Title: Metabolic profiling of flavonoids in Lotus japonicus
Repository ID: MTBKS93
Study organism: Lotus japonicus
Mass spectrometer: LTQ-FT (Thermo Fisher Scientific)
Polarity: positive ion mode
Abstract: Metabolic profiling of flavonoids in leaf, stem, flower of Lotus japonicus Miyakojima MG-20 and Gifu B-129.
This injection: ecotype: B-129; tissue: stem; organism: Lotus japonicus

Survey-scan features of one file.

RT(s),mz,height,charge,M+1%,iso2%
2610,797.4685,2.0e4,1,44,-
2610,272.8900,1.7e4,-,-,-
2610,1110.5359,1.5e4,2,131,-
2610,651.4105,1.4e4,-,-,-
2610,1439.6576,1.3e4,2,108,-
2610,348.5993,1.2e4,2,33,-
2610,1118.5216,1.1e4,2,84,-
2611,597.3788,3.7e4,1,40,-
2611,941.5103,3.3e4,-,-,-
2611,357.1127,3.2e4,2,24,-
2611,759.1112,2.4e4,1,38,57
2611,308.0006,2.3e4,-,-,-
2611,357.1090,1.5e4,2,73,-
2611,679.1869,1.4e4,1,51,-
2611,607.4208,1.2e4,1,32,-
2611,716.1709,1.2e4,2,73,-
2611,439.3503,1.0e4,-,-,-
2611,571.3995,9.7e3,-,-,-
2611,1451.1540,8.7e3,-,-,-
2612,521.1655,2.5e4,1,25,-
2612,1415.3691,2.3e4,1,53,23
2612,421.3466,2.1e4,1,33,-
2612,661.1767,1.9e4,1,43,-
2612,485.1445,1.8e4,1,31,-
2612,981.5029,1.7e4,1,59,-
2612,503.1551,1.6e4,1,36,-
2612,1104.0596,1.4e4,-,-,-
2612,218.3117,1.3e4,-,-,-
2612,747.4317,1.1e4,-,-,-
2612,1105.5765,1.1e4,1,96,-
2612,479.7544,1.0e4,2,66,-
2612,589.4102,9.3e3,1,52,-
2612,304.6411,9.0e3,-,-,-
2612,388.5894,8.7e3,-,-,-
2613,813.4395,1.8e4,1,43,-
2613,472.7468,1.7e4,2,48,-
2613,643.1660,1.4e4,-,-,-
2613,962.5295,1.3e4,-,-,-
2613,480.3839,1.0e4,-,-,-
2613,273.1388,9.6e3,-,-,-
2613,763.1063,9.6e3,-,-,-
2613,1078.5501,9.4e3,-,-,-
2614,218.3121,1.7e4,-,-,-
2614,913.3536,1.2e4,2,82,-
2614,406.7321,1.1e4,2,51,-
2615,1223.6053,3.6e4,1,66,28
2615,235.1803,3.2e4,1,17,-
2615,1103.5579,2.3e4,-,-,-
2615,480.2629,1.3e4,-,-,-
2615,1001.3280,9.5e3,1,48,-
2615,1091.6569,9.2e3,1,75,-
2616,273.1435,2.2e4,-,-,-
2616,218.3153,1.5e4,-,-,-
2616,364.5203,1.2e4,-,-,-
2616,364.5262,1.1e4,-,-,-
2617,959.4879,3.4e4,1,47,19
2617,479.7616,2.5e4,2,48,-
2617,309.9977,2.4e4,-,-,-
2617,273.1415,2.2e4,-,-,-
2617,218.3129,2.2e4,-,-,-
2617,942.5141,2.0e4,1,37,-
2617,363.8470,1.5e4,3,48,-
2617,1077.5475,1.4e4,-,-,-
2617,812.9905,1.4e4,-,-,-
2617,364.5220,1.3e4,-,-,-
2617,1093.5024,1.3e4,-,-,-
2617,1100.5777,1.2e4,2,87,-
2617,479.7552,1.2e4,-,-,-
2617,218.5126,1.1e4,-,-,-
2617,272.8946,9.5e3,2,33,-
2618,249.2060,2.3e4,-,-,-
2618,1113.5021,1.9e4,1,63,-
2618,1114.0462,1.7e4,1,28,-
2618,1118.7213,1.5e4,-,-,-
2618,556.7736,1.2e4,2,61,-
2618,1199.4817,1.0e4,1,63,73
2620,585.7721,2.1e4,2,79,-
2620,1423.6371,1.7e4,-,-,-
2620,712.3226,1.4e4,2,73,-
2620,1191.4861,8.7e3,1,89,-
2621,271.1878,3.5e4,-,-,-
2621,1119.5570,1.2e4,-,-,-
2621,285.1696,1.0e4,-,-,-
2622,465.2331,1.3e4,-,-,-
2623,679.2973,1.5e4,-,-,-
2623,622.3434,1.3e4,-,-,-
2623,627.2986,1.0e4,-,-,-
2624,447.2224,2.0e4,-,-,-
2624,1424.6403,1.2e4,1,57,-
2625,249.2058,2.0e4,-,-,-
2625,957.5046,1.1e4,1,47,-
2626,1121.5300,1.2e4,1,62,-
2626,1135.5074,2.6e4,1,64,22
2626,567.7770,2.1e4,2,54,-
2626,1143.5535,1.2e4,1,72,-
2626,567.7680,8.8e3,2,69,-
2627,989.4937,9.3e3,1,38,-
2628,1157.5337,3.1e4,1,60,23
2628,249.2059,2.0e4,-,-,-
2628,827.4420,1.3e4,1,35,-
2631,1087.5308,8.9e3,1,63,-
2632,1105.5417,3.4e4,1,61,24
2633,841.2543,1.3e4,1,51,-
2634,876.2912,8.8e3,1,36,-
2635,271.1878,3.5e4,-,-,-
2635,235.1803,2.7e4,-,-,-
2635,843.2710,1.1e4,-,-,-
2637,1077.5463,3.0e4,1,58,21
2638,461.2017,1.6e4,1,24,-
2639,405.2078,8.8e3,-,-,-
2640,802.2911,1.4e4,1,41,-
2640,496.2387,1.3e4,1,20,-
2640,1245.5498,1.2e4,1,64,-
2640,611.7854,9.8e3,-,-,-
2640,787.3352,8.7e3,-,-,-
2641,271.1878,3.3e4,-,-,-
2641,844.2649,1.9e4,1,46,-
2641,703.4051,1.0e4,1,42,-
2642,767.2543,2.4e4,1,47,-
2642,1134.3495,1.4e4,-,-,-
2643,249.2058,2.2e4,-,-,-
2643,813.2595,2.2e4,1,51,14
2643,309.9976,2.2e4,-,-,-
2643,688.2420,1.2e4,1,46,-
2644,570.2389,1.6e4,-,-,-
2645,549.1236,2.2e4,1,27,-
2645,525.1575,8.9e3,-,-,-
2646,235.1803,2.8e4,1,20,-
2647,1103.5619,3.1e4,1,69,-
2647,782.3800,1.0e4,-,-,-
2648,910.3330,2.3e4,1,44,13
2648,308.0005,2.1e4,-,-,-
2648,565.1889,1.8e4,1,26,-
2648,915.2884,1.4e4,1,37,-
2648,627.2983,1.0e4,-,-,-
2649,687.2633,1.3e4,1,40,-
2650,476.2488,1.6e4,-,-,-
2652,271.1878,3.5e4,-,-,-
2652,1247.6037,2.1e4,1,67,27
2652,309.9976,2.0e4,-,-,-
2652,647.2710,1.0e4,1,32,-
2653,479.1887,1.1e4,-,-,-
2654,474.2333,1.8e4,1,30,-
2654,1105.3545,9.9e3,-,-,-
2654,1163.3564,9.1e3,1,54,-
2655,457.2067,2.0e4,1,25,-
2655,1158.4011,1.5e4,1,54,29
2655,760.4598,9.0e3,-,-,-
2655,1166.2867,8.9e3,-,-,-
2657,603.7877,1.8e4,2,103,-
2657,1061.5149,1.4e4,-,-,-
2657,797.2795,9.1e3,1,42,-
2658,959.5203,1.7e4,1,50,-
2658,1345.6025,1.5e4,1,62,-
2658,589.1914,1.4e4,-,-,-
2658,1232.3840,1.4e4,1,50,-
2658,1098.3798,1.0e4,-,-,-
2659,575.1593,1.3e4,-,-,-
2659,580.2023,9.5e3,-,-,-
2660,308.0003,2.5e4,-,-,-
2660,1229.5544,2.2e4,-,-,-
2660,537.6729,1.0e4,2,66,-
2660,564.1967,9.4e3,2,63,-
2661,1027.3219,9.9e3,-,-,-
2662,235.1803,2.6e4,1,15,-
2663,607.1317,2.0e4,1,30,-
2663,898.2840,1.8e4,-,-,-
2663,615.1258,1.6e4,1,27,56
2663,304.6420,9.6e3,2,42,-
2664,1230.5580,1.3e4,-,-,-
2664,1122.4428,1.1e4,1,47,-
2664,899.4627,9.4e3,1,44,-
2665,1253.6149,2.5e4,1,69,24
2665,1077.5461,2.3e4,1,65,20
2665,285.1199,1.6e4,2,24,-
2665,407.0819,1.1e4,-,-,-
2665,1127.3979,1.1e4,-,-,-
2666,425.0925,1.6e4,-,-,-
2666,665.2072,1.2e4,1,37,-
2666,591.1594,1.1e4,-,-,-
2667,705.1997,2.1e4,-,-,-
2667,1089.5832,9.9e3,1,73,-
2668,565.1888,1.4e4,1,39,-
2668,1208.4362,9.2e3,1,59,-
2669,308.0005,2.2e4,1,21,-
2670,1091.5626,2.5e4,1,47,18
2670,368.1915,1.4e4,-,-,-
2670,433.1064,1.0e4,-,-,-
2673,575.1598,1.2e4,-,-,-
2673,1173.2781,1.1e4,-,-,-
2675,249.2059,2.2e4,-,-,-
2675,1063.3440,1.5e4,1,65,-
2675,1165.2834,1.1e4,-,-,-
2675,304.6406,9.9e3,2,33,-
2676,631.7818,3.5e4,-,-,-
2676,533.1290,1.5e4,1,34,-
2676,1442.2067,1.0e4,-,-,-
2677,751.2082,1.0e4,1,52,-
2678,550.2701,3.6e4,2,66,-
2678,650.7712,3.3e4,-,-,-
